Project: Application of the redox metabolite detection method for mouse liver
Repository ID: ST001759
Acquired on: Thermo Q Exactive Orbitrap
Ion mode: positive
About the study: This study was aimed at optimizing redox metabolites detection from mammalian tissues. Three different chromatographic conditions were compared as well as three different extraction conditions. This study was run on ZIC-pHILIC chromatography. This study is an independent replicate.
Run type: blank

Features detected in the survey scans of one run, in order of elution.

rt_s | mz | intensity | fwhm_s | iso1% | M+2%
1117 | 111.117 | 2.1e4 | 100 | - | -
1117 | 180.044 | 2.0e4 | 33 | - | -
1117 | 274.959 | 1.6e4 | 38 | - | -
1118 | 338.894 | 2.3e4 | 68 | - | -
1118 | 405.299 | 2.2e4 | 36 | - | -
1118 | 174.112 | 2.1e4 | 23 | - | -
1118 | 120.089 | 2.0e4 | 39 | - | -
1118 | 326.146 | 1.9e4 | 35 | - | -
1118 | 155.047 | 1.8e4 | 6 | - | -
1118 | 99.055 | 1.5e4 | 33 | - | -
1118 | 172.141 | 1.5e4 | 30 | - | -
1118 | 170.093 | 1.3e4 | 9 | - | -
1118 | 344.227 | 1.2e4 | 12 | - | -
1120 | 136.112 | 2.0e4 | 21 | - | -
1120 | 180.003 | 1.9e4 | 57 | - | -
1120 | 125.038 | 1.6e4 | 33 | - | -
1120 | 539.163 | 1.5e4 | 18 | - | -
1120 | 118.065 | 1.5e4 | 8 | - | -
1120 | 468.389 | 1.5e4 | 17 | - | -
1120 | 279.180 | 1.2e4 | 12 | - | -
1121 | 277.179 | 2.5e4 | 39 | - | -
1121 | 115.075 | 2.4e4 | 223 | - | -
1121 | 203.223 | 2.4e4 | 104 | - | -
1121 | 148.025 | 1.9e4 | 39 | - | -
1121 | 96.044 | 1.6e4 | 50 | - | -
1121 | 208.133 | 1.5e4 | 12 | - | -
1121 | 312.228 | 1.4e4 | 12 | - | -
1121 | 137.025 | 1.1e4 | 8 | - | -
1123 | 200.128 | 2.0e4 | 33 | - | -
1123 | 196.126 | 1.4e4 | 12 | - | -
1123 | 227.200 | 1.4e4 | 23 | - | -
1124 | 155.990 | 2.3e4 | 128 | - | -
1124 | 234.134 | 2.3e4 | 53 | - | -
1124 | 526.431 | 1.7e4 | 39 | - | -
1124 | 125.060 | 1.6e4 | 21 | - | -
1124 | 91.054 | 1.6e4 | 15 | - | -
1124 | 476.198 | 1.5e4 | 15 | - | -
1126 | 137.096 | 1.6e4 | 18 | - | -
1126 | 158.081 | 1.3e4 | 12 | - | -
1127 | 140.959 | 2.4e4 | 77 | - | -
1127 | 87.044 | 2.1e4 | 50 | - | -
1127 | 250.086 | 1.7e4 | 23 | - | -
1127 | 440.875 | 1.4e4 | 14 | - | -
1129 | 222.946 | 1.6e4 | 8 | - | -
1129 | 290.884 | 1.5e4 | 15 | - | -
1129 | 178.956 | 1.2e4 | 6 | - | -
1130 | 125.038 | 1.7e4 | 18 | - | -
1130 | 760.218 | 1.7e4 | 36 | - | -
1130 | 256.175 | 1.3e4 | 14 | - | -
1130 | 165.091 | 1.2e4 | 14 | - | -
1132 | 166.046 | 2.5e4 | 14 | - | -
1132 | 142.006 | 1.8e4 | 9 | - | -
1132 | 278.269 | 1.8e4 | 20 | - | -
1132 | 164.930 | 1.6e4 | 21 | - | -
1132 | 388.851 | 1.4e4 | 17 | - | -
1133 | 156.150 | 1.9e4 | 8 | - | -
1133 | 346.981 | 1.8e4 | 6 | - | -
1133 | 124.041 | 1.5e4 | 11 | - | -
1135 | 322.295 | 1.9e4 | 38 | - | -
1135 | 184.920 | 1.7e4 | 30 | - | -
1135 | 175.112 | 1.4e4 | 17 | - | -
1135 | 157.029 | 1.3e4 | 17 | - | -
1136 | 247.226 | 2.1e4 | 66 | - | -
1136 | 360.864 | 2.0e4 | 69 | - | -
1136 | 318.900 | 1.5e4 | 24 | - | -
1136 | 196.133 | 1.2e4 | 9 | - | -
1138 | 151.075 | 2.3e4 | 53 | - | -
1138 | 162.099 | 2.3e4 | 24 | - | -
1138 | 403.305 | 2.1e4 | 21 | - | -
1138 | 155.070 | 1.6e4 | 14 | - | -
1138 | 195.974 | 1.5e4 | 11 | - | -
1138 | 440.837 | 1.5e4 | 36 | - | -
1138 | 111.117 | 1.5e4 | 36 | - | -
1139 | 359.922 | 1.6e4 | 14 | - | -
1139 | 116.053 | 1.3e4 | 14 | - | -
1141 | 100.039 | 2.6e4 | 53 | - | -
1141 | 400.882 | 2.1e4 | 50 | - | -
1141 | 163.112 | 1.8e4 | 86 | - | -
1141 | 203.143 | 1.6e4 | 14 | - | -
1141 | 329.015 | 1.4e4 | 14 | - | -
1142 | 260.912 | 2.4e4 | 119 | - | -
1144 | 121.101 | 2.1e4 | 45 | - | -
1144 | 438.378 | 2.1e4 | 63 | - | -
1144 | 112.095 | 1.5e4 | 18 | - | -
1144 | 83.086 | 1.3e4 | 12 | - | -
1144 | 312.899 | 1.2e4 | 11 | - | -
1144 | 466.827 | 1.2e4 | 12 | - | -
1145 | 686.200 | 1.8e4 | 42 | - | -
1145 | 116.017 | 1.8e4 | 35 | - | -
1145 | 200.201 | 1.7e4 | 20 | - | -
1145 | 570.456 | 1.3e4 | 17 | - | -
1147 | 297.925 | 2.3e4 | 75 | - | -
1147 | 350.326 | 1.8e4 | 8 | - | -
1147 | 202.144 | 1.2e4 | 14 | - | -
1148 | 196.105 | 2.2e4 | 63 | - | -
1148 | 144.102 | 1.9e4 | 32 | - | -
1148 | 220.919 | 1.7e4 | 18 | - | -
1148 | 121.086 | 1.7e4 | 11 | - | -
1148 | 137.025 | 1.5e4 | 72 | - | -
1148 | 166.046 | 1.2e4 | 11 | - | -
1150 | 268.190 | 1.9e4 | 60 | - | -
1150 | 125.037 | 1.7e4 | 27 | - | -
1151 | 153.066 | 1.8e4 | 17 | - | -
1151 | 200.128 | 1.8e4 | 84 | - | -
1153 | 213.185 | 2.3e4 | 56 | - | -
1153 | 322.905 | 2.0e4 | 56 | - | -
1153 | 180.003 | 1.7e4 | 14 | - | -
1153 | 180.044 | 1.3e4 | 11 | - | -
1154 | 164.128 | 1.9e4 | 47 | - | -
1154 | 335.907 | 1.8e4 | 15 | - | -
1154 | 143.118 | 1.4e4 | 17 | - | -
1154 | 139.087 | 1.3e4 | 14 | - | -
1154 | 270.279 | 1.1e4 | 14 | - | -
1156 | 468.389 | 1.8e4 | 11 | - | -
1156 | 150.091 | 1.5e4 | 17 | - | -
1156 | 193.122 | 1.4e4 | 29 | - | -
1156 | 116.002 | 1.3e4 | 6 | - | -
1158 | 499.204 | 2.3e4 | 35 | - | -
1158 | 298.922 | 2.3e4 | 101 | - | -
1158 | 234.134 | 1.7e4 | 33 | - | -
1158 | 165.091 | 1.7e4 | 18 | - | -
1158 | 170.154 | 1.5e4 | 9 | - | -
1159 | 155.154 | 1.7e4 | 23 | - | -
1159 | 760.218 | 1.5e4 | 14 | - | -
1159 | 155.070 | 1.5e4 | 21 | - | -
1159 | 476.198 | 1.4e4 | 11 | - | -
1159 | 156.150 | 1.3e4 | 32 | - | -
1161 | 266.914 | 2.0e4 | 81 | - | -
1161 | 185.092 | 1.7e4 | 36 | - | -
1161 | 300.201 | 1.6e4 | 30 | - | -
1161 | 203.143 | 1.6e4 | 12 | - | -
1161 | 211.133 | 1.5e4 | 23 | - | -
1162 | 129.091 | 2.2e4 | 127 | - | -
1162 | 111.080 | 1.1e4 | 14 | - | -
1165 | 326.146 | 2.2e4 | 36 | - | -
1165 | 127.087 | 2.0e4 | 80 | - | -
1165 | 137.071 | 1.4e4 | 30 | - | -
1167 | 144.043 | 1.8e4 | 80 | - | -
1167 | 288.196 | 1.8e4 | 14 | - | -
1167 | 293.174 | 1.5e4 | 8 | - | -
1168 | 384.879 | 2.7e4 | 63 | - | -
1168 | 154.123 | 2.2e4 | 118 | - | -
1168 | 324.859 | 1.4e4 | 8 | - | -
1168 | 440.837 | 1.3e4 | 12 | - | -
1168 | 161.093 | 1.1e4 | 15 | - | -
1170 | 124.112 | 1.6e4 | 23 | - | -
1170 | 170.093 | 1.5e4 | 18 | - | -
1171 | 145.019 | 1.7e4 | 21 | - | -
1171 | 98.096 | 1.3e4 | 12 | - | -
1173 | 348.878 | 2.5e4 | 56 | - | -
1173 | 422.838 | 2.3e4 | 113 | - | -
1173 | 145.122 | 2.2e4 | 94 | - | -
1173 | 403.305 | 2.1e4 | 26 | - | -
1173 | 140.107 | 2.0e4 | 118 | - | -
1173 | 210.112 | 1.7e4 | 103 | - | -
1173 | 125.060 | 1.6e4 | 29 | - | -
1173 | 143.070 | 1.3e4 | 15 | - | -
1173 | 256.175 | 1.2e4 | 29 | - | -
1174 | 155.990 | 1.8e4 | 20 | - | -
1174 | 187.181 | 1.5e4 | 14 | - | -
1176 | 213.185 | 2.3e4 | 36 | - | -
1176 | 187.945 | 1.9e4 | 27 | - | -
1176 | 344.887 | 1.8e4 | 41 | - | -
1176 | 314.146 | 1.6e4 | 20 | - | -
1176 | 221.074 | 1.3e4 | 12 | - | -
1177 | 189.149 | 2.4e4 | 86 | - | -
1177 | 200.201 | 1.7e4 | 15 | - | -
1177 | 125.037 | 1.3e4 | 26 | - | -
1177 | 375.902 | 1.2e4 | 12 | - | -
1179 | 652.757 | 2.3e4 | 56 | - | -
1179 | 164.930 | 2.0e4 | 26 | - | -
1179 | 89.107 | 1.8e4 | 21 | - | -
1179 | 126.128 | 1.4e4 | 36 | - | -
1180 | 428.843 | 2.3e4 | 27 | - | -
1180 | 396.847 | 2.1e4 | 83 | - | -
1180 | 484.840 | 1.8e4 | 62 | - | -
1180 | 526.431 | 1.6e4 | 23 | - | -
1180 | 488.394 | 1.6e4 | 11 | - | -
1180 | 294.206 | 1.4e4 | 24 | - | -
1180 | 196.126 | 1.4e4 | 14 | - | -
1180 | 614.809 | 1.2e4 | 9 | - | -
1182 | 128.949 | 2.4e4 | 32 | - | -
1182 | 235.921 | 2.2e4 | 33 | - | -
1182 | 592.802 | 2.1e4 | 18 | - | -
1182 | 188.942 | 1.9e4 | 24 | - | -
1182 | 229.143 | 1.4e4 | 15 | - | -
1183 | 273.167 | 2.5e4 | 63 | - | -
1183 | 358.879 | 2.4e4 | 59 | - | -
1183 | 398.872 | 2.3e4 | 45 | - | -
1183 | 354.895 | 2.3e4 | 32 | - | -
1183 | 464.844 | 2.2e4 | 24 | - | -
1183 | 174.112 | 2.1e4 | 44 | - | -
1183 | 187.097 | 1.9e4 | 56 | - | -
1183 | 339.131 | 1.7e4 | 12 | - | -
1183 | 146.926 | 1.6e4 | 26 | - | -
1183 | 425.287 | 1.5e4 | 11 | - | -
1183 | 149.096 | 1.4e4 | 15 | - | -
1185 | 120.089 | 1.7e4 | 30 | - | -
1185 | 99.055 | 1.5e4 | 21 | - | -
1185 | 386.875 | 1.5e4 | 21 | - | -
